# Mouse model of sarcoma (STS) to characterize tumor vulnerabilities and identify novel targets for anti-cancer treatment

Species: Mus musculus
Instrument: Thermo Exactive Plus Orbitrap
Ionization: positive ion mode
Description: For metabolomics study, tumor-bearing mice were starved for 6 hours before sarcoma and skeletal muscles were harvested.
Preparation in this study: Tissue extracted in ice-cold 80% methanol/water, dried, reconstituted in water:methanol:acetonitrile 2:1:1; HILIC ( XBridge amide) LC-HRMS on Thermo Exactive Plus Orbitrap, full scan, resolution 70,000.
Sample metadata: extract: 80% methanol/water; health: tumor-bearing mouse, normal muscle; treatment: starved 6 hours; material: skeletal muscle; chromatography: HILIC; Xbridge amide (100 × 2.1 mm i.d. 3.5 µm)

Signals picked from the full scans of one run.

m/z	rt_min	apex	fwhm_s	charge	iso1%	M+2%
795.186	7.79	2.1e6	5	1	34	-
154.059	7.79	1.6e6	8	-	-	-
523.177	7.79	6.7e5	6	-	-	-
162.112	7.81	2.7e8	6	1	7	-
664.117	7.81	6.9e6	6	1	26	6
392.107	7.81	2.5e6	6	1	14	-
428.037	7.81	2.4e6	14	1	12	-
332.562	7.81	8.8e5	5	-	-	-
136.062	7.81	6.7e5	6	-	-	-
104.107	7.83	2.7e7	3	-	-	-
243.027	7.83	2.4e7	9	1	7	2
109.028	7.83	6.1e6	7	1	7	-
350.085	7.83	1.7e6	6	1	11	-
102.055	7.83	1.5e6	3	-	-	-
99.044	7.83	1.3e6	3	1	8	-
123.055	7.83	1.2e6	10	-	-	-
85.028	7.83	1.1e6	5	1	8	-
175.108	7.83	1.1e6	6	-	-	-
163.110	7.83	9.4e5	6	-	-	-
207.145	7.83	7.5e5	5	-	-	-
102.091	7.83	6.2e5	6	-	-	-
145.050	7.83	5.7e5	7	-	-	-
521.067	7.85	2.6e7	6	1	13	5
225.016	7.85	2.1e7	7	1	6	1
261.037	7.85	1.5e7	8	1	7	2
380.095	7.85	7.3e6	7	1	11	2
278.064	7.85	5.2e6	8	1	6	-
76.039	7.85	3.7e6	5	1	3	-
503.057	7.85	3.6e6	6	1	17	4
74.060	7.85	1.8e6	6	1	3	-
781.097	7.85	1.1e6	6	1	21	-
489.115	7.85	8.9e5	6	1	16	-
609.085	7.85	8.7e5	8	-	-	-
127.039	7.87	2.9e7	7	1	6	1
98.984	7.87	2.7e7	8	-	-	-
336.069	7.87	1.6e7	6	1	8	3
207.005	7.87	1.3e7	7	1	7	1
120.066	7.87	9.7e6	8	1	5	1
76.076	7.87	6.5e6	3	1	3	-
140.995	7.87	7.7e5	7	-	-	-
81.034	7.87	7.5e5	9	-	-	-
543.050	7.87	6.2e5	6	-	-	-
322.071	7.89	3.1e6	6	1	12	-
283.019	7.89	2.7e6	8	1	6	-
102.055	7.89	1.6e6	8	-	-	-
339.097	7.89	1.1e6	6	1	10	-
151.144	7.89	9.3e5	5	-	-	-
613.159	7.89	8.8e5	6	1	23	9
229.155	7.91	8.3e7	5	1	12	1
76.076	7.91	5.9e6	6	1	4	-
84.044	7.91	5.4e6	3	-	-	-
508.004	7.91	1.3e6	6	1	9	-
140.002	7.91	8.2e5	15	-	-	-
230.152	7.91	7.1e5	5	-	-	-
529.973	7.91	5.4e5	7	1	26	16
104.107	7.93	1.7e8	9	1	5	-
198.089	7.93	2.1e6	10	1	6	-
407.106	7.93	1.6e6	6	1	11	-
101.071	7.93	1.3e6	3	-	-	-
130.050	7.95	9.6e7	3	1	6	1
84.044	7.95	1.9e7	8	1	5	-
88.058	7.95	2.6e6	3	-	-	-
495.124	7.95	6.6e5	7	1	18	-
105.104	7.95	5.9e5	7	-	-	-
147.076	7.96	1.3e8	7	1	0	1
258.110	7.96	9.3e7	7	1	9	1
152.093	7.96	1.3e7	7	-	-	-
135.067	7.96	1.0e7	7	-	-	-
148.080	7.96	7.2e6	7	1	2	-
169.058	7.96	2.2e6	8	1	6	-
148.074	7.96	9.9e5	7	-	-	-
280.092	7.96	9.5e5	6	1	11	-
389.180	7.96	6.3e5	6	-	-	-
241.155	7.98	1.7e6	8	1	10	-
176.128	7.98	1.2e6	6	1	9	-
88.039	7.98	7.5e5	3	-	-	-
146.118	8.00	2.7e7	6	1	7	-
106.050	8.00	1.1e7	5	1	3	1
118.086	8.00	2.2e6	13	-	-	-
88.058	8.00	2.0e6	6	-	-	-
366.080	8.00	8.6e5	7	1	9	-
160.133	8.02	9.3e7	5	-	-	-
216.063	8.02	5.7e6	5	1	5	-
357.213	8.02	5.7e6	6	1	16	2
133.080	8.02	1.9e6	5	-	-	-
198.053	8.02	5.2e5	6	-	-	-
161.136	8.04	2.6e7	8	1	3	-
133.061	8.04	4.7e6	8	-	-	-
142.027	8.04	3.7e6	15	1	3	-
176.103	8.06	2.1e7	7	1	6	1
159.077	8.06	1.6e7	7	1	5	1
113.071	8.06	1.6e6	6	1	6	-
98.975	8.06	1.2e6	16	1	4	-
198.085	8.06	1.1e6	7	1	7	-
124.024	8.06	8.9e5	16	1	7	-
427.095	8.06	7.4e5	6	1	14	-
160.133	8.08	3.0e8	6	1	8	-
127.039	8.10	9.4e5	7	-	-	-
257.090	8.10	5.5e5	11	-	-	-
360.150	8.12	7.3e5	7	1	14	-
